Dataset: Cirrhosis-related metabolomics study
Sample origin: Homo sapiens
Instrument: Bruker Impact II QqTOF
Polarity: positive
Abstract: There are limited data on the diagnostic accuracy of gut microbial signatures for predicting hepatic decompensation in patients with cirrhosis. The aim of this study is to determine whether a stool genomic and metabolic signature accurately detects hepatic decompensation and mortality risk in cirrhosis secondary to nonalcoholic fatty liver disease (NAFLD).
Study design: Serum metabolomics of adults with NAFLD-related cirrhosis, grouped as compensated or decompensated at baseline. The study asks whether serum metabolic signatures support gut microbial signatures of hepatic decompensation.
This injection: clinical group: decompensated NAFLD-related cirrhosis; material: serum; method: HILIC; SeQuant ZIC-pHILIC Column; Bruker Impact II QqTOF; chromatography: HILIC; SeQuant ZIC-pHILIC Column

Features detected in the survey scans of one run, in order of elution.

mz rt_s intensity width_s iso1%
690.484 119 2.5e4 18 53
697.488 119 2.4e4 18 74
748.523 119 2.3e4 21 63
668.468 119 2.2e4 18 74
719.500 119 2.2e4 21 65
632.444 119 1.9e4 21 25
734.509 119 1.9e4 15 54
792.549 119 1.7e4 24 61
741.514 119 1.7e4 21 85
770.533 119 1.6e4 21 82
712.495 119 1.6e4 18 71
763.528 119 1.6e4 18 76
705.490 119 1.5e4 24 53
610.429 119 1.3e4 18 -
806.564 119 1.3e4 21 55
777.541 119 1.3e4 21 85
756.030 119 1.3e4 18 103
836.579 119 1.2e4 24 62
785.540 119 1.1e4 18 75
667.474 119 1.1e4 21 69
799.556 119 1.1e4 21 84
559.395 119 1.1e4 21 44
850.593 119 1.0e4 24 57
661.962 119 1.0e4 18 108
814.562 119 9.5e3 18 84
683.976 119 9.3e3 18 58
515.366 119 9.2e3 18 -
537.382 119 9.1e3 15 -
784.549 119 8.2e3 21 82
588.915 119 7.8e3 15 -
828.575 119 7.5e3 18 88
632.943 119 7.0e3 18 69
938.654 119 6.5e3 30 51
750.017 119 6.3e3 21 132
486.352 119 5.6e3 15 -
872.600 119 5.3e3 18 81
879.610 119 5.3e3 27 63
581.910 119 5.2e3 18 -
791.554 119 5.1e3 30 -
508.359 119 5.0e3 18 49
